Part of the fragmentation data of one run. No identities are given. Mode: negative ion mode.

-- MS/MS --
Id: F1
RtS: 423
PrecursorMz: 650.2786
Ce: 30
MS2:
peak 100.933 / 52, peak 130.944 / 100

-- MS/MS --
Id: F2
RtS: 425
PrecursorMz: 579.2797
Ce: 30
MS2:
peak 134.977 / 1, peak 164.987 / 2, peak 225.008 / 11, peak 226.012 / 2, peak 227.003 / 2,
peak 279.233 / 1, peak 299.045 / 2, peak 301.045 / 1, peak 411.313 / 3, peak 579.281 / 100

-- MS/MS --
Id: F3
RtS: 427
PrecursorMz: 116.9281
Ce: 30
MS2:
peak 100.924 / 100

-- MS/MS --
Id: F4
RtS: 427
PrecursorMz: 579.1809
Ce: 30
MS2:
peak 125.024 / 6, peak 148.991 / 5, peak 152.986 / 12, peak 164.986 / 24, peak 182.996 / 5,
peak 206.996 / 9, peak 225.008 / 100, peak 243.017 / 9, peak 279.232 / 15, peak 299.044 / 23

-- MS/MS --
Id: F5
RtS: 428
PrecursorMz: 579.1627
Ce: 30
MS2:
peak 125.024 / 7, peak 148.990 / 6, peak 152.986 / 11, peak 164.986 / 25, peak 206.997 / 10,
peak 225.008 / 100, peak 243.018 / 9, peak 279.233 / 15, peak 299.045 / 23, peak 579.168 / 10

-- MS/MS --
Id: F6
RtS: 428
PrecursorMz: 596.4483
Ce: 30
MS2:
peak 152.996 / 100, peak 153.999 / 11, peak 223.001 / 17, peak 224.005 / 6, peak 241.012 / 43,
peak 242.015 / 11, peak 279.233 / 36, peak 280.237 / 70, peak 315.049 / 31, peak 316.053 / 16

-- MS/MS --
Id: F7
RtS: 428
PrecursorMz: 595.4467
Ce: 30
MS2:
peak 152.995 / 100, peak 223.001 / 18, peak 241.012 / 40, peak 279.233 / 90, peak 315.049 / 38

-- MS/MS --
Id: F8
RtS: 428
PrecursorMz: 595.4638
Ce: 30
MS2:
peak 152.996 / 100, peak 171.006 / 4, peak 223.002 / 17, peak 241.012 / 40, peak 279.233 / 96,
peak 315.049 / 35

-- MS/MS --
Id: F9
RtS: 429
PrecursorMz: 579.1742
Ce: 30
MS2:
peak 125.024 / 8, peak 148.991 / 8, peak 152.986 / 12, peak 164.986 / 25, peak 206.997 / 10,
peak 225.008 / 100, peak 243.018 / 10, peak 279.233 / 17, peak 299.044 / 26, peak 579.170 / 10

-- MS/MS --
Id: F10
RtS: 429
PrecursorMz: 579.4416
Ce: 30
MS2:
peak 125.024 / 7, peak 148.991 / 7, peak 152.986 / 10, peak 164.986 / 24, peak 206.998 / 10,
peak 225.007 / 100, peak 243.018 / 12, peak 279.233 / 17, peak 299.045 / 26, peak 579.446 / 19

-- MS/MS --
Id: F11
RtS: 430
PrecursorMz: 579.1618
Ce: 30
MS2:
peak 125.024 / 5, peak 148.991 / 6, peak 152.986 / 11, peak 164.986 / 24, peak 182.997 / 5,
peak 206.997 / 13, peak 225.008 / 100, peak 243.018 / 9, peak 279.234 / 16, peak 299.044 / 26

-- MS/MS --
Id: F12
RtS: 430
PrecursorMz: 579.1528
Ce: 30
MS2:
peak 125.024 / 8, peak 148.991 / 5, peak 152.986 / 11, peak 164.986 / 26, peak 206.997 / 9,
peak 225.008 / 100, peak 243.019 / 9, peak 279.233 / 16, peak 299.044 / 25, peak 579.161 / 19

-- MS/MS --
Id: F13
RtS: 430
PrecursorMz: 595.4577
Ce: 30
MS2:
peak 152.996 / 100, peak 153.072 / 5, peak 223.001 / 19, peak 241.012 / 40, peak 279.233 / 96,
peak 315.049 / 37

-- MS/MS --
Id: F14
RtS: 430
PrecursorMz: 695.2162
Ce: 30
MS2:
peak 152.995 / 42, peak 224.950 / 21, peak 262.940 / 28, peak 279.238 / 31, peak 324.942 / 36,
peak 415.221 / 23, peak 516.158 / 44, peak 525.170 / 53, peak 659.193 / 60, peak 695.215 / 100

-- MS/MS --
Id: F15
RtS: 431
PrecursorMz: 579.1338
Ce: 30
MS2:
peak 125.024 / 6, peak 148.991 / 5, peak 152.986 / 10, peak 164.986 / 19, peak 182.996 / 5,
peak 206.997 / 11, peak 225.007 / 100, peak 243.018 / 11, peak 279.234 / 15, peak 299.044 / 21

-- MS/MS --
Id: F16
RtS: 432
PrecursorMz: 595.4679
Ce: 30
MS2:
peak 152.995 / 100, peak 223.001 / 18, peak 241.012 / 38, peak 279.233 / 91, peak 315.049 / 37

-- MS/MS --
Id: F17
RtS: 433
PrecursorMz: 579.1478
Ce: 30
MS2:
peak 125.024 / 6, peak 148.991 / 7, peak 152.986 / 12, peak 164.986 / 24, peak 206.997 / 9,
peak 225.008 / 100, peak 243.018 / 11, peak 279.233 / 17, peak 299.045 / 22, peak 579.153 / 11

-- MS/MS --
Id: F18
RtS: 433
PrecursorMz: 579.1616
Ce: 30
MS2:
peak 125.024 / 6, peak 148.991 / 7, peak 152.986 / 12, peak 164.986 / 19, peak 206.997 / 10,
peak 225.008 / 100, peak 243.018 / 10, peak 279.232 / 15, peak 299.045 / 21, peak 579.160 / 12

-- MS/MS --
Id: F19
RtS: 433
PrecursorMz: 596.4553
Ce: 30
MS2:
peak 152.995 / 100, peak 153.999 / 15, peak 223.002 / 17, peak 241.012 / 36, peak 242.015 / 14,
peak 279.233 / 39, peak 280.236 / 79, peak 315.049 / 34, peak 316.053 / 15

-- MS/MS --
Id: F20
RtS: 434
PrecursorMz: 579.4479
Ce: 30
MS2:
peak 125.024 / 8, peak 148.991 / 8, peak 152.986 / 13, peak 164.986 / 24, peak 206.997 / 10,
peak 225.008 / 100, peak 243.018 / 8, peak 279.233 / 15, peak 299.044 / 23, peak 579.446 / 8

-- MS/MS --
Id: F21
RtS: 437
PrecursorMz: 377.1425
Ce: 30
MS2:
peak 100.933 / 25, peak 116.928 / 100, peak 127.957 / 5

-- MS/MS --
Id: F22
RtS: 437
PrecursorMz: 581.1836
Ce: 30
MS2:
peak 171.005 / 17, peak 206.916 / 15, peak 225.007 / 17, peak 227.005 / 33, peak 235.918 / 18,
peak 236.926 / 52, peak 277.218 / 100, peak 445.239 / 26, peak 490.143 / 13, peak 581.183 / 35

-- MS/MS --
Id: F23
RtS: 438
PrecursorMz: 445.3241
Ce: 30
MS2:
peak 277.217 / 100

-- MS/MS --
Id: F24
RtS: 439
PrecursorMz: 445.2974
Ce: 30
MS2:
peak 277.218 / 100

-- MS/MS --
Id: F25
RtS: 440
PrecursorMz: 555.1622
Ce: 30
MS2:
peak 125.024 / 7, peak 148.991 / 7, peak 152.986 / 13, peak 164.986 / 25, peak 206.997 / 12,
peak 225.007 / 100, peak 243.018 / 10, peak 255.233 / 13, peak 299.044 / 20, peak 555.167 / 15

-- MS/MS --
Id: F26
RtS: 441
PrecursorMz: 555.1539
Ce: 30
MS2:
peak 125.024 / 7, peak 148.991 / 8, peak 152.986 / 11, peak 164.986 / 26, peak 206.997 / 11,
peak 225.007 / 100, peak 243.018 / 10, peak 255.233 / 13, peak 299.044 / 21, peak 555.148 / 9

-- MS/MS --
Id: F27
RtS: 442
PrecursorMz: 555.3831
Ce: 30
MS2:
peak 125.024 / 7, peak 148.991 / 8, peak 152.986 / 13, peak 164.986 / 26, peak 182.997 / 6,
peak 206.997 / 12, peak 225.007 / 100, peak 243.018 / 9, peak 255.233 / 14, peak 299.044 / 23

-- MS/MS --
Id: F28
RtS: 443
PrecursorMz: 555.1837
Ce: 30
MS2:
peak 125.024 / 8, peak 148.991 / 7, peak 152.986 / 12, peak 164.986 / 25, peak 182.997 / 5,
peak 206.997 / 11, peak 225.007 / 100, peak 243.018 / 10, peak 255.233 / 13, peak 299.044 / 21

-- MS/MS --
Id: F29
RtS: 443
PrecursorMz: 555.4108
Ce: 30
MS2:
peak 125.024 / 8, peak 148.991 / 8, peak 152.986 / 13, peak 164.986 / 28, peak 182.997 / 6,
peak 206.997 / 12, peak 225.007 / 100, peak 243.018 / 10, peak 255.233 / 15, peak 299.045 / 23

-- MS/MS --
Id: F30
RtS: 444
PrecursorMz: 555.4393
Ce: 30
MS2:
peak 125.024 / 8, peak 148.991 / 9, peak 152.986 / 12, peak 164.986 / 28, peak 206.997 / 11,
peak 225.008 / 100, peak 243.018 / 9, peak 255.233 / 13, peak 299.044 / 22, peak 555.439 / 5

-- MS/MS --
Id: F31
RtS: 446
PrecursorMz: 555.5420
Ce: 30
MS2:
peak 125.024 / 8, peak 134.975 / 5, peak 148.991 / 8, peak 152.986 / 13, peak 164.986 / 26,
peak 206.997 / 11, peak 225.007 / 100, peak 243.018 / 10, peak 255.233 / 14, peak 299.045 / 23

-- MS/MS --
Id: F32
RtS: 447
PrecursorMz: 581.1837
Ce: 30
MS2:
peak 100.934 / 21, peak 152.995 / 24, peak 171.006 / 29, peak 172.955 / 24, peak 206.916 / 30,
peak 220.931 / 25, peak 236.926 / 100, peak 277.218 / 48, peak 278.938 / 26, peak 581.182 / 42

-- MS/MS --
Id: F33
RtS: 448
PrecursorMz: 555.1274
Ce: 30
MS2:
peak 125.024 / 7, peak 148.991 / 8, peak 152.986 / 12, peak 164.986 / 27, peak 182.996 / 5,
peak 206.997 / 10, peak 225.007 / 100, peak 243.018 / 10, peak 255.233 / 13, peak 299.045 / 22

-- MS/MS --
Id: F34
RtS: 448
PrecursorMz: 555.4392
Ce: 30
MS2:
peak 125.024 / 7, peak 148.991 / 9, peak 152.986 / 13, peak 164.986 / 24, peak 206.997 / 11,
peak 225.008 / 100, peak 243.018 / 10, peak 255.233 / 14, peak 299.045 / 21, peak 555.438 / 6

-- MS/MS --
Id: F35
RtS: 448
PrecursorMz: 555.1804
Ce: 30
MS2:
peak 125.024 / 7, peak 148.991 / 8, peak 152.986 / 11, peak 164.986 / 25, peak 182.997 / 5,
peak 206.997 / 11, peak 225.007 / 100, peak 243.018 / 10, peak 255.233 / 14, peak 299.044 / 23

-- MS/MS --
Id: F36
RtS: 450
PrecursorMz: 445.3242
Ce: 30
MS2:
peak 110.985 / 5, peak 167.011 / 8, peak 277.217 / 100

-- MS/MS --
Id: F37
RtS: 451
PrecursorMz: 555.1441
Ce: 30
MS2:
peak 125.024 / 7, peak 148.991 / 8, peak 152.986 / 13, peak 164.986 / 26, peak 206.997 / 11,
peak 225.008 / 100, peak 243.018 / 7, peak 255.233 / 13, peak 299.044 / 23, peak 555.151 / 16

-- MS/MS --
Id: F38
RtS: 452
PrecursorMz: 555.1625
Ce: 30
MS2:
peak 125.024 / 8, peak 148.991 / 9, peak 152.986 / 12, peak 164.986 / 26, peak 206.997 / 10,
peak 225.007 / 100, peak 243.018 / 5, peak 255.233 / 12, peak 299.045 / 24, peak 555.156 / 12

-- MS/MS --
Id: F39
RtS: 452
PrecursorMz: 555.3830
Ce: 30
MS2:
peak 125.024 / 9, peak 134.975 / 4, peak 148.991 / 9, peak 152.986 / 11, peak 164.986 / 28,
peak 206.997 / 10, peak 225.007 / 100, peak 243.018 / 4, peak 255.233 / 12, peak 299.044 / 22

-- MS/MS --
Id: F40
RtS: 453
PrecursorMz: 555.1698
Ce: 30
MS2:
peak 125.024 / 7, peak 148.991 / 7, peak 152.986 / 12, peak 164.986 / 31, peak 206.997 / 10,
peak 225.007 / 100, peak 255.233 / 11, peak 299.045 / 26

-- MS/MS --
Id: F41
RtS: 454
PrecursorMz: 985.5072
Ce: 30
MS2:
peak 481.258 / 100, peak 555.288 / 5, peak 985.505 / 34

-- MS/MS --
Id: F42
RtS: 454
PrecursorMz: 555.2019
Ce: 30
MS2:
peak 125.024 / 8, peak 134.975 / 5, peak 148.991 / 10, peak 152.986 / 12, peak 164.986 / 29,
peak 206.997 / 11, peak 225.008 / 100, peak 225.102 / 5, peak 255.233 / 12, peak 299.045 / 27

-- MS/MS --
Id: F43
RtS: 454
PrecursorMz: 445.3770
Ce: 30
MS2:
peak 167.011 / 9, peak 277.218 / 100

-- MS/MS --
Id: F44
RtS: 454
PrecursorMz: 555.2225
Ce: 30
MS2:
peak 125.024 / 9, peak 134.975 / 5, peak 148.991 / 9, peak 152.986 / 11, peak 164.986 / 29,
peak 206.997 / 12, peak 225.007 / 100, peak 255.233 / 12, peak 299.044 / 25

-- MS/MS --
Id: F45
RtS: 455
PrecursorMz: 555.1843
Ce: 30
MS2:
peak 125.024 / 8, peak 134.976 / 6, peak 148.991 / 8, peak 152.986 / 13, peak 164.986 / 30,
peak 206.997 / 12, peak 225.007 / 100, peak 255.233 / 11, peak 299.044 / 26

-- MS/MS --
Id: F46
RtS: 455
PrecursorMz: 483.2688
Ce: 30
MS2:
peak 152.996 / 16, peak 245.044 / 8, peak 246.047 / 5, peak 247.048 / 5, peak 255.233 / 100

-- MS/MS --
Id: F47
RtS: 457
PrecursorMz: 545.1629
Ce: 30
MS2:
peak 164.905 / 100, peak 167.010 / 31, peak 178.886 / 22, peak 179.891 / 17, peak 193.908 / 91,
peak 194.915 / 50, peak 249.934 / 22, peak 250.942 / 21, peak 509.142 / 17, peak 527.153 / 19

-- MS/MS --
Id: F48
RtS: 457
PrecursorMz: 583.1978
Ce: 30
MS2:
peak 100.934 / 25, peak 116.928 / 26, peak 152.996 / 49, peak 205.910 / 27, peak 206.912 / 27,
peak 225.009 / 26, peak 227.006 / 28, peak 236.927 / 99, peak 475.156 / 44, peak 583.197 / 100

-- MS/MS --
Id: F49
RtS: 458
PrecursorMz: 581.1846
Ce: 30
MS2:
peak 152.987 / 14, peak 152.994 / 10, peak 164.986 / 24, peak 225.008 / 100, peak 235.918 / 11,
peak 236.926 / 18, peak 243.019 / 12, peak 281.247 / 14, peak 299.045 / 25, peak 581.182 / 33

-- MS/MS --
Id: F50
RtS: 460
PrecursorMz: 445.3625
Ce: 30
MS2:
peak 110.985 / 5, peak 167.011 / 11, peak 277.218 / 100

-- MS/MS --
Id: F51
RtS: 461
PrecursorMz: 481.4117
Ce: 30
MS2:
peak 152.996 / 100, peak 171.006 / 15, peak 227.033 / 9, peak 245.043 / 85, peak 253.218 / 27

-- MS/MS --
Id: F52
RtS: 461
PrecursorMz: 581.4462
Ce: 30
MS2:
peak 125.025 / 5, peak 148.991 / 8, peak 152.986 / 14, peak 164.986 / 22, peak 206.997 / 11,
peak 225.007 / 100, peak 243.019 / 9, peak 281.250 / 14, peak 299.044 / 22, peak 581.447 / 19

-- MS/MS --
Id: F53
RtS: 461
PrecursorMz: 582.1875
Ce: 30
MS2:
peak 152.985 / 8, peak 164.986 / 33, peak 165.988 / 8, peak 225.008 / 100, peak 226.010 / 34,
peak 243.018 / 9, peak 282.252 / 9, peak 299.044 / 22, peak 300.048 / 13, peak 582.183 / 26

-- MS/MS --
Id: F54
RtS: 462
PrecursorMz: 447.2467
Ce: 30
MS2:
peak 277.217 / 12, peak 278.220 / 8, peak 279.232 / 100

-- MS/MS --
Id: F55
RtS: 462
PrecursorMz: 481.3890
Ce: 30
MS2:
peak 152.995 / 100, peak 171.007 / 15, peak 227.032 / 7, peak 245.043 / 100, peak 253.218 / 26

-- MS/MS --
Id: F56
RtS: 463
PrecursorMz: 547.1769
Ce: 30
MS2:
peak 347.260 / 7, peak 379.286 / 100

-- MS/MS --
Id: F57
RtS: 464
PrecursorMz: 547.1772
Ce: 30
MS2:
peak 347.260 / 7, peak 379.286 / 100

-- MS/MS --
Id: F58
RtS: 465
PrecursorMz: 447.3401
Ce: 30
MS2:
peak 279.233 / 100

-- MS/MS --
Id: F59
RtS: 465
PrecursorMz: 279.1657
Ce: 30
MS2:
peak 205.724 / 100

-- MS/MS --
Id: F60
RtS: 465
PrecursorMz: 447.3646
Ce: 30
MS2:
peak 279.233 / 100

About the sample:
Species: Ipomoea batatas
Acquired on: Shimadzu LCMS-9030
Extract: 80% methanol
Method: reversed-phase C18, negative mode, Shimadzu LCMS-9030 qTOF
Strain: Jane
Material: leaves
This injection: chromatography: Reversed phase; Shim pack Velox C18 (100 x 2.1 mm, 2.7 um)
Title: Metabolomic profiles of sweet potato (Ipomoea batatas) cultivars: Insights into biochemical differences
